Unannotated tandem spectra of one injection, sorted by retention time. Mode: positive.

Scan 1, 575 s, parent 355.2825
Large, > 50 %: 355.284 | Medium, 15–50 %: 353.352 | Small, ≤ 15 %: 85.069, 123.114, 143.123, 173.104, 184.887, 218.107, 219.015, 221.077, 259.246, 267.165, 275.199, 278.076, 279.882, 310.359, 347.217, 353.282

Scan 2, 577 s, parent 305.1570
Large, > 50 %: 305.158 | Medium, 15–50 %: 245.118 | Small, ≤ 15 %: 113.058, 163.002, 176.036, 186.113, 191.068, 212.227, 219.126, 236.936, 242.842, 249.115, 303.112, 303.141

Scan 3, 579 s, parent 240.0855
Large, > 50 %: 172.099, 240.088 | Medium, 15–50 %: 105.034, 106.034, 130.965, 144.105, 158.081, 163.077, 172.128, 173.099, 174.105, 179.027, 195.019, 195.111, 202.152 | Small, ≤ 15 %: 99.045, 143.814, 200.127

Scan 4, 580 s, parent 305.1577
Large, > 50 %: 305.156 | Medium, 15–50 %: 90.983, 107.069, 207.129, 222.104, 269.911, 303.145 | Small, ≤ 15 %: 167.045, 186.996, 196.098, 215.061, 232.853, 243.171, 245.218, 264.093, 288.118, 303.136, 303.234

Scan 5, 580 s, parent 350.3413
Large, > 50 %: 350.342 | Medium, 15–50 %: 90.980, 107.073, 135.123, 136.076, 151.151, 180.178, 323.161, 333.298 | Small, ≤ 15 %: 82.933, 186.884, 189.155, 216.922, 239.228, 266.181, 308.115, 336.262, 348.170

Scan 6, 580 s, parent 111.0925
Large, > 50 %: 111.092 | Small, ≤ 15 %: 100.015

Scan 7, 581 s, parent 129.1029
Large, > 50 %: 129.103 | Medium, 15–50 %: 129.079, 129.126 | Small, ≤ 15 %: 128.089

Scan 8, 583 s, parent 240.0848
Large, > 50 %: 172.097 | Medium, 15–50 %: 105.027, 136.088, 155.080, 158.083, 163.081, 164.077, 170.961, 173.102, 189.990, 198.222, 200.074, 200.108, 214.126, 223.139, 225.106, 225.981, 240.086

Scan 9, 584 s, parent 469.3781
Large, > 50 %: 469.380 | Medium, 15–50 %: 104.972, 129.106, 140.142, 154.059, 161.026, 233.910, 254.102, 287.175, 313.703, 337.101, 361.328, 384.286, 423.252, 467.412 | Small, ≤ 15 %: 104.009, 273.155, 353.353

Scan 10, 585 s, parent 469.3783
Large, > 50 %: 469.381 | Medium, 15–50 %: 126.081, 130.165, 153.069, 287.178, 467.409 | Small, ≤ 15 %: 104.970, 200.953, 206.975, 229.109, 241.086, 241.225, 262.103, 275.054, 301.216, 317.000, 334.023, 336.141

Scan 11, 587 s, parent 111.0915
Large, > 50 %: 111.091 | Medium, 15–50 %: 110.073, 111.064 | Small, ≤ 15 %: 110.944, 111.049, 111.120

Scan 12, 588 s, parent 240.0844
Large, > 50 %: 172.095, 240.087 | Medium, 15–50 %: 82.944, 99.093, 106.065, 110.112, 121.160, 133.089, 140.104, 163.078, 164.075, 173.104, 198.099, 199.150, 200.231, 222.127, 223.100 | Small, ≤ 15 %: 105.031

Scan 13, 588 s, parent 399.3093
Large, > 50 %: 399.310 | Small, ≤ 15 %: 109.067, 109.102, 168.082, 184.890, 217.995, 233.081, 254.099, 270.977, 330.030, 331.198, 352.345, 355.203, 359.143, 376.198, 383.152, 397.287, 397.334

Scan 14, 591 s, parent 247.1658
Large, > 50 %: 124.086, 247.167 | Medium, 15–50 %: 80.951, 97.078, 101.058, 125.090, 149.080, 172.097, 181.973, 188.121, 205.131, 206.125, 206.151, 207.109, 207.160, 215.084, 219.153, 228.114

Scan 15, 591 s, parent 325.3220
Large, > 50 %: 158.962, 325.320 | Medium, 15–50 %: 90.974, 90.994, 97.104, 132.991, 141.158, 225.157, 226.107, 238.106, 254.165, 261.903, 264.177, 279.207, 323.205, 323.296 | Small, ≤ 15 %: 267.158, 285.280

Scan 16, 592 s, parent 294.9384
Large, > 50 %: 158.963, 226.950 | Medium, 15–50 %: 90.976, 158.984, 176.133, 190.991, 206.968, 214.915, 215.095, 227.055, 229.253, 235.088, 249.137, 252.156, 254.098, 262.904 | Small, ≤ 15 %: 95.090, 161.131

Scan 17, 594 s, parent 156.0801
Large, > 50 %: 156.081 | Small, ≤ 15 %: 80.114, 113.103, 115.967

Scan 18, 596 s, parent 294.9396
Large, > 50 %: 90.977, 158.963, 226.951 | Medium, 15–50 %: 83.083, 140.104, 150.023, 158.987, 161.096, 163.068, 195.077, 228.953, 235.088, 236.117, 249.150, 254.146, 255.962, 265.098, 265.251

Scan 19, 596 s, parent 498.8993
Large, > 50 %: 226.952 | Medium, 15–50 %: 90.973, 131.079, 158.964, 214.801, 226.992, 294.940, 362.929, 497.266 | Small, ≤ 15 %: 130.090, 156.987, 161.071, 186.113, 264.135, 274.134, 287.106, 311.298, 430.917

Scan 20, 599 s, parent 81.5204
Large, > 50 %: 79.018 | Small, ≤ 15 %: 79.096

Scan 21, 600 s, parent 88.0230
Large, > 50 %: 86.006 | Medium, 15–50 %: 74.939, 76.996, 78.000, 78.998, 79.993 | Small, ≤ 15 %: 86.054

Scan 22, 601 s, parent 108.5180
Large, > 50 %: 87.003 | Medium, 15–50 %: 78.000, 82.998, 86.007, 96.009, 98.016 | Small, ≤ 15 %: 77.005, 81.999, 89.007, 90.947, 93.942, 95.008, 95.030, 97.031, 97.994, 99.015

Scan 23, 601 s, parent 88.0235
Large, > 50 %: 86.007 | Medium, 15–50 %: 76.999, 77.998, 79.019, 83.092, 88.020 | Small, ≤ 15 %: 82.991

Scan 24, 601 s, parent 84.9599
Large, > 50 %: 84.960 | Medium, 15–50 %: 77.006

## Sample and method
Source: Homo sapiens
Acquired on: maXis (Bruker Daltonics maXis series)
Preparation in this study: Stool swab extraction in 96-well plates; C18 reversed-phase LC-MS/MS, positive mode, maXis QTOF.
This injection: material: human stool
Dataset: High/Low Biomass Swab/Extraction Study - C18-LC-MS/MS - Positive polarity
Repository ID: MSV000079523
